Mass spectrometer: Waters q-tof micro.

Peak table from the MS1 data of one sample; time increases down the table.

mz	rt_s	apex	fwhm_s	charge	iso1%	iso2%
133.086	417	8.2e2	1	-	-	-
700.623	417	6.2e2	2	-	-	-
468.389	417	5.2e2	1	-	-	-
723.508	417	4.9e2	2	-	-	-
167.156	417	5.4e2	1	-	-	-
120.982	418	5.0e2	4	-	-	-
430.915	418	4.9e2	6	-	-	-
267.968	418	4.6e2	2	-	-	-
702.415	418	7.2e2	3	-	-	-
737.549	418	4.6e2	2	-	-	-
219.180	419	6.9e2	2	-	-	-
393.305	419	5.8e2	1	-	-	-
179.035	419	1.1e3	19	-	-	-
239.153	419	8.5e2	3	-	-	-
144.983	419	7.7e2	12	-	-	-
283.177	419	7.3e2	4	-	-	-
288.924	419	1.1e3	3	-	-	-
139.122	419	7.0e2	3	-	-	-
181.035	419	8.0e2	2	-	-	-
703.576	420	9.7e2	2	-	-	-
135.086	420	7.6e2	4	-	-	-
220.936	420	6.6e2	2	-	-	-
129.054	420	4.9e2	17	-	-	-
350.259	420	4.6e2	2	-	-	-
702.401	420	5.4e2	2	-	-	-
482.414	420	5.1e2	2	-	-	-
709.510	420	7.1e2	2	-	-	-
125.986	420	5.9e2	8	-	-	-
139.128	420	5.1e2	2	-	-	-
217.107	420	4.7e2	3	-	-	-
239.149	421	1.1e3	5	-	-	-
685.428	421	1.0e3	1	-	-	-
703.409	421	5.3e2	3	-	-	-
691.562	421	4.7e2	2	-	-	-
708.500	421	1.2e3	2	-	-	-
703.595	421	5.1e2	1	-	-	-
675.593	421	5.7e2	2	-	-	-
350.252	421	5.5e2	2	-	-	-
691.584	421	5.4e2	1	-	-	-
482.402	421	4.9e2	4	-	-	-
708.527	422	8.9e2	3	-	-	-
685.437	422	1.3e3	3	-	-	-
279.091	422	6.8e2	2	-	-	-
393.299	422	5.9e2	2	-	-	-
139.124	423	6.8e2	3	-	-	-
571.459	423	5.0e2	3	-	-	-
279.100	423	6.8e2	3	-	-	-
283.178	423	6.6e2	4	-	-	-
269.968	423	6.0e2	2	-	-	-
707.492	423	7.4e2	6	-	-	-
526.427	423	6.5e2	4	-	-	-
150.027	423	5.3e2	2	-	-	-
720.552	424	5.8e2	2	-	-	-
496.428	424	5.7e2	3	-	-	-
288.922	424	1.1e3	3	-	-	-
326.373	424	1.1e3	3	-	-	-
614.481	424	8.5e2	2	-	-	-
579.587	424	6.6e2	2	-	-	-
759.596	424	6.3e2	2	-	-	-
570.465	424	5.8e2	3	-	-	-
665.455	424	5.2e2	4	-	-	-
617.554	424	4.7e2	2	-	-	-
393.302	424	6.2e2	3	-	-	-
219.180	424	6.0e2	2	-	-	-
242.925	424	5.3e2	7	-	-	-
133.087	424	7.9e2	2	-	-	-
288.917	424	7.7e2	2	-	-	-
164.014	425	6.8e2	4	-	-	-
194.887	425	4.6e2	2	-	-	-
709.507	425	7.4e2	5	-	-	-
686.441	425	6.5e2	8	-	-	-
100.113	425	5.6e2	6	-	-	-
339.348	426	6.6e2	2	-	-	-
468.384	426	4.7e2	7	-	-	-
710.707	426	5.7e2	2	-	-	-
269.969	426	4.8e2	2	-	-	-
164.011	427	7.1e2	1	-	-	-
614.486	427	5.8e2	2	-	-	-
512.420	427	5.4e2	1	-	-	-
226.180	427	5.0e2	3	-	-	-
701.659	427	4.8e2	1	-	-	-
723.497	427	6.9e2	2	-	-	-
709.530	427	4.6e2	2	-	-	-
128.143	428	6.4e2	1	-	-	-
151.098	428	5.7e2	2	-	-	-
716.645	428	4.9e2	2	-	-	-
512.413	428	6.9e2	1	-	-	-
239.145	428	1.0e3	1	-	-	-
151.096	428	6.5e2	5	-	-	-
283.172	428	5.5e2	5	-	-	-
660.668	429	6.0e2	2	-	-	-
267.968	429	4.7e2	4	-	-	-
240.230	429	4.5e2	3	-	-	-
709.514	429	1.1e3	6	-	-	-
785.606	429	9.4e2	1	-	-	-
716.622	429	4.5e2	3	-	-	-
421.354	429	6.3e2	2	-	-	-
130.157	429	6.1e2	1	-	-	-
614.486	429	5.7e2	4	-	-	-
762.686	429	5.1e2	2	-	-	-
